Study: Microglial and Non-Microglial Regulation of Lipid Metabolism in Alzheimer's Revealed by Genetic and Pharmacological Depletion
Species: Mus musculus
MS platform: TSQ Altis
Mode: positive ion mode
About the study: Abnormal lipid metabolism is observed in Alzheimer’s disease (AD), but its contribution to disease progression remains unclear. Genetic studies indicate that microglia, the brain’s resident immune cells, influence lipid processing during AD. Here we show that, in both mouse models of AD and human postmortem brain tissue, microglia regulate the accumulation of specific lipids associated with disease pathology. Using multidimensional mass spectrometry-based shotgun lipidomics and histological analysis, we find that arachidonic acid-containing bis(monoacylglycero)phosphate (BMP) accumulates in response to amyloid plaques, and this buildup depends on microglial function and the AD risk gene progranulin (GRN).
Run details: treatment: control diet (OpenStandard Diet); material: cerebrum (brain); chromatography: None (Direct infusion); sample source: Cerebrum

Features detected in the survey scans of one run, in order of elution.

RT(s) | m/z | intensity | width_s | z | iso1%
345 | 927.7 | 6.1e5 | 34 | - | -
345 | 925.2 | 5.8e5 | 10 | - | -
345 | 885.8 | 5.7e5 | 15 | - | -
345 | 641.4 | 5.7e5 | 10 | - | -
345 | 959.8 | 5.6e5 | 41 | - | -
345 | 936.4 | 5.3e5 | 7 | - | -
345 | 983.5 | 5.0e5 | 9 | - | -
345 | 949.2 | 5.0e5 | 50 | - | -
345 | 888.5 | 4.9e5 | 22 | - | -
345 | 963.4 | 4.9e5 | 33 | - | -
345 | 913.8 | 1.1e6 | 27 | - | -
345 | 779.6 | 8.0e5 | 26 | - | -
345 | 828.9 | 7.0e5 | 30 | - | -
345 | 746.1 | 6.9e5 | 9 | - | -
345 | 830.7 | 6.4e5 | 42 | - | -
345 | 724.8 | 6.2e5 | 13 | 1 | 63
345 | 935.7 | 5.7e5 | 9 | - | -
345 | 912.4 | 5.5e5 | 18 | - | -
345 | 942.5 | 5.3e5 | 32 | - | -
345 | 845.1 | 5.1e5 | 19 | - | -
345 | 984.3 | 5.0e5 | 14 | - | -
345 | 999.5 | 4.9e5 | 14 | - | -
346 | 903.8 | 6.3e5 | 47 | - | -
346 | 846.2 | 6.3e5 | 13 | - | -
346 | 834.2 | 5.6e5 | 6 | - | -
346 | 944.1 | 5.2e5 | 5 | - | -
346 | 858.6 | 5.2e5 | 67 | - | -
346 | 827.0 | 5.2e5 | 32 | - | -
346 | 878.4 | 5.0e5 | 27 | - | -
346 | 893.0 | 4.9e5 | 10 | - | -
346 | 998.5 | 4.8e5 | 10 | - | -
347 | 752.0 | 5.8e5 | 5 | - | -
348 | 843.7 | 6.3e5 | 25 | - | -
348 | 716.7 | 6.1e5 | 18 | - | -
348 | 778.3 | 6.0e5 | 14 | - | -
348 | 865.3 | 5.6e5 | 17 | - | -
348 | 958.9 | 5.1e5 | 55 | - | -
349 | 969.8 | 4.9e5 | 25 | - | -
349 | 700.3 | 4.8e5 | 6 | - | -
349 | 879.8 | 7.8e5 | 9 | - | -
349 | 838.2 | 6.8e5 | 5 | - | -
349 | 747.7 | 5.7e5 | 18 | - | -
349 | 803.2 | 5.4e5 | 7 | 1 | 78
350 | 920.0 | 8.4e5 | 10 | - | -
350 | 806.9 | 8.3e5 | 4 | - | -
350 | 809.2 | 6.0e5 | 6 | - | -
350 | 673.0 | 5.6e5 | 6 | - | -
350 | 857.6 | 5.5e5 | 26 | - | -
350 | 907.7 | 4.7e5 | 11 | - | -
351 | 828.1 | 4.8e5 | 19 | - | -
351 | 964.4 | 4.7e5 | 29 | 1 | 92
352 | 957.9 | 5.8e5 | 30 | - | -
352 | 960.6 | 5.5e5 | 24 | - | -
352 | 937.0 | 5.5e5 | 35 | - | -
352 | 687.7 | 5.3e5 | 12 | - | -
352 | 969.4 | 5.1e5 | 14 | - | -
352 | 959.3 | 4.9e5 | 11 | - | -
353 | 920.9 | 7.5e5 | 13 | - | -
353 | 763.6 | 6.2e5 | 23 | - | -
353 | 961.8 | 6.0e5 | 12 | - | -
353 | 915.8 | 5.8e5 | 32 | 1 | 86
353 | 991.4 | 5.7e5 | 6 | - | -
353 | 899.0 | 5.6e5 | 10 | - | -
353 | 785.7 | 5.6e5 | 9 | - | -
353 | 936.7 | 5.6e5 | 14 | - | -
353 | 883.6 | 5.6e5 | 27 | - | -
353 | 943.2 | 5.3e5 | 19 | - | -
353 | 935.9 | 5.2e5 | 22 | - | -
353 | 904.3 | 5.1e5 | 9 | - | -
353 | 721.2 | 5.1e5 | 23 | - | -
353 | 811.2 | 4.9e5 | 19 | - | -
353 | 905.1 | 4.9e5 | 10 | - | -
354 | 983.1 | 6.6e5 | 79 | - | -
354 | 874.6 | 5.3e5 | 33 | - | -
354 | 949.7 | 5.2e5 | 20 | - | -
354 | 929.1 | 4.8e5 | 13 | - | -
354 | 976.9 | 5.4e5 | 37 | - | -
354 | 748.7 | 4.9e5 | 17 | - | -
354 | 854.3 | 4.7e5 | 6 | - | -
354 | 933.4 | 4.7e5 | 30 | - | -
355 | 912.9 | 6.1e5 | 36 | - | -
355 | 941.5 | 6.0e5 | 35 | - | -
355 | 613.4 | 5.8e5 | 75 | - | -
355 | 659.8 | 5.8e5 | 6 | - | -
355 | 917.6 | 5.2e5 | 34 | - | -
355 | 947.4 | 5.0e5 | 13 | - | -
355 | 847.3 | 4.9e5 | 11 | - | -
355 | 930.7 | 4.9e5 | 15 | - | -
355 | 868.8 | 4.9e5 | 16 | - | -
355 | 873.1 | 4.7e5 | 4 | - | -
356 | 764.3 | 7.9e5 | 18 | - | -
356 | 821.6 | 6.5e5 | 47 | - | -
356 | 856.7 | 6.5e5 | 50 | - | -
356 | 827.6 | 6.3e5 | 51 | - | -
356 | 944.5 | 5.9e5 | 14 | 1 | 93
356 | 902.5 | 5.6e5 | 21 | - | -
356 | 995.4 | 5.2e5 | 13 | - | -
356 | 876.5 | 5.1e5 | 26 | - | -
356 | 753.0 | 4.9e5 | 4 | - | -
357 | 755.0 | 6.8e5 | 9 | - | -
357 | 948.4 | 6.3e5 | 7 | - | -
357 | 749.1 | 5.5e5 | 7 | - | -
358 | 919.5 | 9.5e5 | 14 | - | -
358 | 829.3 | 7.2e5 | 6 | - | -
358 | 997.1 | 6.7e5 | 7 | - | -
358 | 934.8 | 6.0e5 | 26 | - | -
358 | 908.5 | 5.3e5 | 10 | - | -
358 | 998.8 | 5.1e5 | 45 | - | -
358 | 852.9 | 4.9e5 | 5 | - | -
358 | 920.5 | 9.2e5 | 59 | - | -
358 | 943.7 | 7.1e5 | 10 | - | -
358 | 895.2 | 5.9e5 | 13 | - | -
358 | 979.1 | 5.8e5 | 14 | - | -
358 | 871.8 | 5.8e5 | 23 | - | -
358 | 993.8 | 4.7e5 | 10 | - | -
358 | 733.2 | 4.7e5 | 6 | - | -
359 | 809.7 | 1.4e6 | 8 | - | -
359 | 951.8 | 5.3e5 | 6 | - | -
359 | 645.2 | 5.3e5 | 18 | - | -
359 | 954.4 | 5.0e5 | 6 | - | -
359 | 864.2 | 5.0e5 | 25 | - | -
359 | 981.3 | 4.7e5 | 14 | - | -
360 | 971.5 | 8.3e5 | 14 | - | -
360 | 970.3 | 5.2e5 | 17 | - | -
361 | 841.8 | 7.0e5 | 8 | - | -
361 | 901.4 | 5.7e5 | 18 | - | -
361 | 855.6 | 5.1e5 | 10 | - | -
361 | 718.2 | 4.8e5 | 10 | - | -
362 | 925.5 | 6.8e5 | 10 | - | -
362 | 870.6 | 4.8e5 | 14 | - | -
362 | 791.2 | 4.7e5 | 6 | - | -
362 | 885.2 | 5.7e5 | 7 | - | -
362 | 975.4 | 5.1e5 | 54 | - | -
362 | 867.1 | 4.8e5 | 20 | - | -
362 | 985.9 | 4.8e5 | 26 | - | -
363 | 777.2 | 6.1e5 | 20 | - | -
363 | 932.4 | 6.0e5 | 15 | - | -
363 | 748.4 | 5.9e5 | 22 | - | -
363 | 950.9 | 5.3e5 | 13 | - | -
364 | 710.4 | 5.9e5 | 26 | - | -
364 | 984.3 | 5.6e5 | 11 | - | -
364 | 778.9 | 5.4e5 | 8 | - | -
364 | 890.6 | 5.2e5 | 34 | - | -
364 | 962.6 | 4.9e5 | 8 | - | -
365 | 919.2 | 8.3e5 | 4 | - | -
365 | 676.9 | 7.9e5 | 14 | - | -
365 | 939.7 | 5.9e5 | 5 | - | -
365 | 905.6 | 5.8e5 | 34 | - | -
365 | 876.7 | 5.6e5 | 32 | - | -
365 | 943.3 | 5.3e5 | 8 | - | -
365 | 874.0 | 5.2e5 | 24 | - | -
365 | 973.9 | 4.9e5 | 41 | - | -
366 | 805.3 | 7.5e5 | 9 | - | -
366 | 823.3 | 5.1e5 | 19 | - | -
366 | 894.2 | 4.9e5 | 15 | - | -
366 | 879.6 | 4.8e5 | 13 | - | -
366 | 908.7 | 4.7e5 | 28 | - | -
366 | 696.3 | 1.2e6 | 10 | - | -
366 | 916.1 | 5.9e5 | 16 | - | -
366 | 987.6 | 5.7e5 | 38 | - | -
366 | 706.6 | 5.5e5 | 6 | - | -
366 | 882.9 | 5.4e5 | 10 | - | -
367 | 938.3 | 7.2e5 | 11 | - | -
367 | 942.7 | 7.0e5 | 35 | - | -
367 | 859.0 | 5.6e5 | 5 | - | -
367 | 937.4 | 5.4e5 | 20 | - | -
367 | 940.3 | 4.6e5 | 15 | - | -
368 | 914.2 | 6.0e5 | 5 | - | -
368 | 778.6 | 5.7e5 | 6 | - | -
368 | 747.7 | 5.5e5 | 9 | - | -
368 | 859.7 | 4.9e5 | 61 | - | -
369 | 786.3 | 6.1e5 | 7 | - | -
369 | 825.5 | 4.7e5 | 19 | - | -
370 | 779.6 | 8.9e5 | 13 | - | -
370 | 946.2 | 5.2e5 | 30 | - | -
370 | 605.1 | 5.1e5 | 10 | - | -
370 | 743.6 | 7.7e5 | 23 | - | -
370 | 832.2 | 6.6e5 | 10 | - | -
370 | 847.3 | 6.2e5 | 18 | - | -
370 | 922.7 | 5.9e5 | 7 | - | -
370 | 851.6 | 5.4e5 | 26 | - | -
370 | 688.0 | 5.1e5 | 24 | - | -
370 | 863.2 | 5.1e5 | 15 | - | -
370 | 711.6 | 5.0e5 | 16 | - | -
370 | 960.9 | 4.7e5 | 10 | - | -
371 | 848.8 | 9.0e5 | 10 | - | -
371 | 800.8 | 5.6e5 | 6 | - | -
371 | 921.8 | 5.2e5 | 15 | - | -
371 | 993.5 | 5.0e5 | 21 | - | -
371 | 869.2 | 4.7e5 | 11 | - | -
371 | 870.8 | 4.7e5 | 5 | - | -
372 | 720.7 | 5.4e5 | 22 | - | -
372 | 959.3 | 4.9e5 | 8 | - | -
373 | 751.8 | 6.7e5 | 33 | - | -
373 | 943.6 | 5.5e5 | 10 | - | -
373 | 864.5 | 5.2e5 | 44 | - | -
373 | 925.1 | 5.1e5 | 58 | - | -
374 | 778.1 | 6.3e5 | 25 | - | -
374 | 750.1 | 5.7e5 | 8 | - | -
374 | 983.5 | 5.5e5 | 18 | - | -
